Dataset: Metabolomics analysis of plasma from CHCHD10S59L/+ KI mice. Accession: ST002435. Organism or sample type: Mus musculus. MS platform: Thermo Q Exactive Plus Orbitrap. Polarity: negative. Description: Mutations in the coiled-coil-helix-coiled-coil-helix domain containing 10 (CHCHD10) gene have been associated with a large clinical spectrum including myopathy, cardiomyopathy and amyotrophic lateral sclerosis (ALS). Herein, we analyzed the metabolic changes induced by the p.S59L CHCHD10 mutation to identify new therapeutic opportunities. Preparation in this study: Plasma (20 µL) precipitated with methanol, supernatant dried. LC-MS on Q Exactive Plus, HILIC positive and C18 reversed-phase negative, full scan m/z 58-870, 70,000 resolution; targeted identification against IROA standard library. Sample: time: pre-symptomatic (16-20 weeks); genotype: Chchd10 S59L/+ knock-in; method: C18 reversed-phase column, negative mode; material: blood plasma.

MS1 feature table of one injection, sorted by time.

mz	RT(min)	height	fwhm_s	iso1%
698.426	14.31	4.4e5	5	-
97.930	14.31	2.1e5	19	-
327.255	14.31	1.9e5	3	-
396.891	14.32	2.6e5	10	-
306.919	14.32	2.3e5	16	-
636.389	14.33	8.3e5	7	30
552.368	14.33	4.0e5	9	36
352.286	14.33	3.3e5	3	19
832.608	14.33	2.1e5	13	-
509.397	14.33	1.9e5	3	34
699.430	14.33	1.7e5	5	-
847.547	14.36	1.9e5	5	56
499.412	14.36	1.7e5	2	38
341.306	14.37	2.9e5	2	24
429.302	14.37	2.1e5	3	28
299.223	14.37	1.9e5	5	-
329.249	14.38	3.4e5	3	23
377.273	14.38	4.3e5	46	-
173.925	14.38	4.3e5	12	-
421.297	14.38	2.0e5	3	27
626.322	14.38	1.9e5	5	-
698.321	14.38	4.9e5	6	-
638.357	14.38	4.6e5	8	-
509.344	14.38	1.8e5	9	-
558.334	14.39	5.8e5	7	-
368.317	14.39	2.2e5	5	-
101.023	14.39	2.1e5	24	-
256.156	14.40	2.8e5	13	-
722.463	14.40	1.9e5	5	-
834.296	14.41	2.4e5	6	-
410.213	14.41	1.7e5	2	-
395.278	14.41	7.0e5	3	20
224.129	14.41	2.9e5	13	-
508.340	14.42	6.9e5	9	-
840.313	14.42	3.7e5	6	-
766.309	14.42	3.6e5	6	36
560.330	14.42	1.9e5	6	-
559.337	14.42	1.7e5	6	-
640.294	14.42	3.9e5	6	38
655.312	14.42	2.1e5	6	-
401.310	14.42	2.0e5	19	-
772.326	14.43	9.4e5	6	39
384.161	14.44	3.0e5	7	-
396.218	14.45	1.0e6	2	26
442.167	14.45	3.9e5	5	-
850.546	14.45	2.5e5	6	-
224.185	14.45	2.1e5	15	-
437.201	14.45	1.8e5	4	-
622.373	14.45	2.5e5	10	47
114.989	14.45	2.3e5	19	-
385.191	14.46	9.2e5	3	21
400.156	14.46	2.2e5	5	38
533.456	14.46	1.8e5	2	42
459.196	14.46	9.6e5	3	19
453.179	14.46	7.0e5	3	24
595.171	14.46	3.1e5	3	29
601.444	14.46	2.4e5	2	31
521.166	14.46	6.0e5	3	19
527.183	14.46	5.1e5	3	24
589.154	14.46	4.9e5	3	20
403.164	14.46	4.3e5	3	-
657.141	14.46	2.8e5	4	27
281.143	14.46	2.7e5	10	-
663.158	14.46	2.4e5	3	28
353.164	14.46	2.3e5	3	-
610.393	14.46	2.0e5	2	57
731.402	14.46	1.7e5	2	53
305.249	14.48	2.7e5	4	18
399.254	14.49	4.9e5	2	30
694.431	14.49	2.2e5	6	46
447.333	14.49	3.7e5	3	30
329.249	14.50	1.9e5	2	29
402.302	14.50	3.3e5	3	-
375.255	14.51	5.7e5	3	26
398.234	14.52	4.1e5	3	23
131.943	14.54	1.2e6	14	-
242.176	14.54	2.9e5	3	17
479.375	14.54	2.2e5	2	25
498.931	14.55	6.5e5	12	-
118.932	14.55	1.7e5	41	-
134.894	14.56	2.0e5	18	-
351.254	14.57	8.0e5	2	21
117.924	14.57	5.3e5	52	-
704.452	14.57	3.9e5	5	42
445.275	14.58	4.0e5	2	31
305.249	14.58	3.0e5	2	19
594.378	14.58	6.5e5	10	34
115.907	14.58	3.1e5	3	-
115.932	14.59	2.9e5	3	-
710.462	14.59	1.9e5	4	50
453.271	14.60	2.7e5	2	27
186.113	14.60	2.4e5	5	-
724.442	14.62	4.1e5	6	42
468.182	14.62	2.6e5	4	47
425.307	14.62	2.0e5	2	44
553.199	14.62	4.1e5	2	24
547.182	14.62	3.5e5	3	29
615.169	14.62	3.4e5	3	27
410.177	14.62	2.8e5	4	32
429.179	14.62	2.3e5	2	-
683.157	14.62	2.2e5	3	-
751.145	14.62	1.9e5	3	-
349.236	14.63	1.2e6	2	22
411.207	14.63	6.4e5	3	20
485.212	14.63	4.5e5	3	25
426.172	14.63	1.9e5	3	19
417.224	14.63	8.5e5	2	25
479.194	14.63	4.6e5	2	24
621.187	14.63	2.3e5	2	29
100.932	14.63	2.1e5	1	-
327.254	14.63	1.9e5	2	-
736.139	14.65	6.6e5	64	-
692.452	14.66	8.9e5	5	-
718.431	14.66	1.8e5	11	-
848.530	14.66	1.7e5	5	-
403.307	14.66	2.0e5	2	42
84.989	14.67	5.3e5	4	-
693.455	14.68	3.6e5	5	-
361.167	14.68	9.8e5	23	20
97.930	14.68	2.0e5	16	-
497.142	14.68	2.0e5	13	-
760.440	14.68	1.8e5	6	-
100.932	14.69	6.0e5	1	-
114.989	14.69	1.9e5	3	-
295.175	14.69	4.9e5	19	-
104.953	14.69	2.0e5	59	-
429.155	14.71	2.9e5	20	-
331.265	14.71	2.0e5	2	-
100.925	14.74	4.8e5	24	9
754.489	14.74	3.7e5	6	43
722.462	14.74	1.8e5	5	-
832.537	14.75	3.0e5	10	-
804.576	14.75	1.8e5	32	-
737.142	14.76	3.8e5	63	-
100.932	14.77	6.5e5	2	-
114.989	14.77	1.9e5	5	-
97.930	14.78	2.0e5	8	-
114.933	14.78	6.4e5	30	-
582.378	14.79	5.2e5	12	-
830.593	14.79	3.0e5	27	-
327.255	14.80	7.0e5	2	22
313.239	14.82	8.3e5	3	22
832.608	14.82	2.4e5	31	-
834.552	14.82	5.8e5	5	48
732.447	14.82	2.5e5	7	-
100.932	14.82	2.5e5	5	-
803.565	14.83	1.7e5	31	-
173.925	14.84	4.9e5	24	-
114.989	14.85	1.7e5	2	-
146.960	14.85	4.8e5	82	-
465.305	14.86	2.9e5	24	-
467.287	14.86	2.9e5	3	29
407.317	14.86	2.0e5	4	-
100.925	14.87	5.2e5	5	-
100.932	14.87	2.1e5	3	-
866.578	14.87	1.8e5	15	-
433.334	14.87	2.3e5	4	34
850.546	14.89	2.1e5	9	-
61.987	14.90	1.8e5	44	-
100.932	14.94	6.2e5	1	-
802.562	14.94	3.2e5	31	-
858.552	14.94	2.9e5	6	55
353.270	14.94	2.5e5	3	27
830.521	14.94	1.9e5	8	61
355.322	14.96	9.8e5	3	23
100.925	14.96	4.6e5	2	-
597.305	14.98	3.8e5	30	-
134.894	14.99	2.0e5	17	-
100.925	15.00	4.7e5	5	-
554.383	15.00	2.0e5	10	-
102.956	15.02	5.2e5	66	-
342.873	15.02	2.0e5	39	-
712.840	15.03	2.1e5	17	-
856.536	15.04	2.8e5	9	55
786.844	15.04	2.3e5	14	-
449.295	15.06	2.2e5	2	-
114.989	15.06	2.1e5	16	-
617.185	15.06	3.9e5	5	-
351.252	15.07	1.1e6	3	19
419.240	15.07	6.5e5	3	25
413.223	15.07	4.9e5	4	21
487.227	15.07	4.8e5	3	22
549.198	15.07	3.6e5	4	25
428.187	15.07	3.4e5	3	41
623.202	15.07	3.0e5	3	29
555.215	15.08	4.6e5	3	24
448.138	15.08	4.2e5	14	-
431.195	15.08	3.9e5	3	20
685.173	15.08	2.7e5	3	-
691.190	15.08	2.3e5	4	38
753.160	15.08	2.2e5	5	30
470.198	15.08	4.5e5	5	31
481.210	15.08	4.4e5	3	22
412.193	15.08	2.6e5	6	-
100.925	15.10	3.8e5	1	-
100.925	15.11	4.7e5	1	-
515.122	15.11	3.2e5	12	-
429.214	15.11	1.8e5	2	35
375.294	15.12	5.2e5	6	22
596.394	15.14	1.9e5	9	37
